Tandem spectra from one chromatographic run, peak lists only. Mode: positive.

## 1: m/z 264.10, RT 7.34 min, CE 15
(132.077;100)
(210.077;96)
(246.098;75)
(144.066;57)
(84.045;52)
(132.065;52)
(122.058;49)
(98.060;34)
(190.093;33)
(90.051;32)
(224.979;30)
(114.054;29)
(72.044;27)
(123.056;26)
(138.055;25)
(138.080;25)
(187.107;25)
(143.117;24)
(170.921;23)
(262.067;22)
(110.960;21)
(126.056;21)
(140.072;21)
(175.879;20)
(216.089;20)
(156.065;19)
(171.052;19)
(86.059;18)

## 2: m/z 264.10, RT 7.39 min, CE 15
(132.076;100)
(90.054;66)
(132.066;63)
(181.064;55)
(174.074;54)
(136.039;47)
(114.056;44)
(187.975;42)
(210.072;39)
(198.851;35)
(168.068;33)
(184.931;32)
(56.021;31)
(144.067;28)
(105.933;27)
(246.093;27)
(170.949;26)
(182.081;25)
(186.074;25)
(216.846;25)
(108.087;24)
(223.054;24)
(160.909;23)
(69.045;21)
(111.064;21)
(144.967;21)
(150.056;21)
(245.113;21)

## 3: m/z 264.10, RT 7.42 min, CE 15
(132.065;100)
(249.198;45)
(192.067;44)
(228.089;43)
(246.096;43)
(132.062;41)
(172.996;35)
(207.016;35)
(72.044;28)
(122.059;27)
(150.067;25)
(85.029;25)
(191.034;24)
(216.001;24)
(220.005;24)
(108.046;22)
(128.896;21)
(146.061;21)
(114.069;21)
(138.079;20)
(156.064;20)
(75.003;20)
(146.080;20)
(158.996;20)
(181.055;20)
(115.040;19)
(71.068;19)
(84.045;19)

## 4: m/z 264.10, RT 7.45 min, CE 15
(132.076;100)
(246.096;49)
(228.088;42)
(132.066;35)
(210.074;28)
(162.837;23)
(108.044;22)
(86.034;21)
(224.832;18)
(110.069;16)
(224.896;16)
(152.068;15)
(91.055;14)
(213.159;14)
(213.934;14)
(69.070;13)
(110.060;13)
(82.062;13)
(131.973;13)
(135.090;12)
(101.007;12)
(138.054;12)
(90.054;11)
(145.089;11)
(113.952;11)
(87.032;11)
(196.199;11)
(207.942;11)

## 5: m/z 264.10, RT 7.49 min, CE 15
(132.076;100)
(90.055;76)
(210.077;50)
(249.198;32)
(241.857;30)
(246.096;29)
(185.095;27)
(211.035;25)
(132.063;24)
(114.056;23)
(144.067;22)
(173.959;21)
(228.084;20)
(122.072;19)
(110.063;17)
(181.047;17)
(87.045;16)
(147.056;16)
(156.001;16)
(144.119;15)
(146.070;15)
(146.996;15)
(164.070;15)
(183.114;15)
(159.981;14)
(182.953;14)
(229.088;14)
(247.097;14)

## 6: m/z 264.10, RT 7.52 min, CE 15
(132.076;100)
(246.094;38)
(101.025;37)
(132.064;31)
(174.078;30)
(210.074;27)
(231.810;21)
(225.025;20)
(249.197;19)
(181.933;18)
(225.943;18)
(73.028;17)
(73.987;17)
(159.093;17)
(90.947;15)
(108.042;15)
(132.919;14)
(188.903;13)
(97.101;13)
(97.025;12)
(159.984;12)
(218.872;12)
(132.969;12)
(214.918;12)
(228.087;12)
(103.038;11)
(144.079;11)
(237.147;11)

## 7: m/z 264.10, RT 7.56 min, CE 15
(110.059;100)
(132.077;97)
(246.097;88)
(210.079;82)
(174.075;71)
(156.066;64)
(132.066;58)
(128.068;53)
(150.074;50)
(140.070;49)
(122.059;42)
(72.044;38)
(116.985;36)
(121.066;35)
(174.970;35)
(192.067;35)
(114.064;34)
(221.907;34)
(130.051;33)
(138.055;33)
(56.965;32)
(211.082;32)
(228.087;32)
(249.111;32)
(107.062;30)
(61.030;29)
(180.008;29)
(83.040;25)

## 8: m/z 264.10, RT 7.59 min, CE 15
(132.078;100)
(132.064;53)
(90.054;46)
(246.098;38)
(84.045;37)
(69.053;31)
(189.005;27)
(210.075;27)
(98.059;26)
(150.053;24)
(152.046;21)
(184.860;21)
(124.073;19)
(188.924;19)
(205.199;19)
(250.974;19)
(135.054;19)
(82.065;18)
(202.871;17)
(209.964;17)
(246.885;17)
(228.095;16)
(116.986;15)
(141.078;15)
(142.075;14)
(201.078;14)
(144.064;14)
(135.021;14)

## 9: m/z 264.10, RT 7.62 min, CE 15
(132.076;100)
(132.065;67)
(246.097;49)
(85.028;45)
(98.976;34)
(73.030;31)
(101.025;29)
(207.073;27)
(72.045;26)
(147.062;26)
(167.826;26)
(95.084;25)
(172.203;22)
(90.052;22)
(115.038;22)
(146.062;22)
(90.054;21)
(228.090;21)
(72.938;21)
(113.058;20)
(211.047;20)
(221.929;20)
(110.975;19)
(135.006;19)
(166.978;19)
(206.930;18)
(234.108;18)
(144.959;17)

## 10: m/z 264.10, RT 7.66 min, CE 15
(249.196;100)
(132.078;52)
(84.043;41)
(138.056;39)
(156.066;34)
(154.076;29)
(151.943;28)
(210.073;27)
(123.041;24)
(198.091;22)
(179.150;22)
(192.066;21)
(246.099;21)
(250.201;21)
(96.043;20)
(264.101;20)
(152.906;19)
(128.985;19)
(133.079;19)
(72.044;19)
(168.062;18)
(245.932;18)
(90.054;16)
(126.089;16)
(136.034;15)
(174.078;15)
(82.053;15)
(137.073;15)

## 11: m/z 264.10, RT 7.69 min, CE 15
(132.075;100)
(132.081;53)
(196.931;34)
(87.043;28)
(150.058;26)
(156.065;25)
(132.064;24)
(198.092;23)
(224.987;23)
(108.044;23)
(209.091;22)
(121.008;21)
(210.074;21)
(246.103;21)
(56.050;20)
(90.055;20)
(197.133;20)
(209.049;20)
(221.200;20)
(144.956;19)
(96.044;19)
(228.086;19)
(86.057;18)
(174.077;18)
(245.986;18)
(165.139;17)
(98.061;17)
(169.928;17)

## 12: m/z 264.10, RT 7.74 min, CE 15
(132.078;100)
(246.096;60)
(210.075;47)
(144.065;41)
(90.056;32)
(109.099;29)
(110.059;29)
(207.016;27)
(126.054;25)
(97.030;24)
(264.103;23)
(72.043;22)
(140.928;22)
(175.080;20)
(149.132;20)
(227.980;18)
(166.871;17)
(218.079;17)
(112.038;16)
(243.086;16)
(169.964;15)
(206.928;15)
(210.083;15)
(82.067;15)
(149.098;15)
(204.980;15)
(96.044;14)
(221.906;14)

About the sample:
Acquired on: Waters SYNAPT G2-S
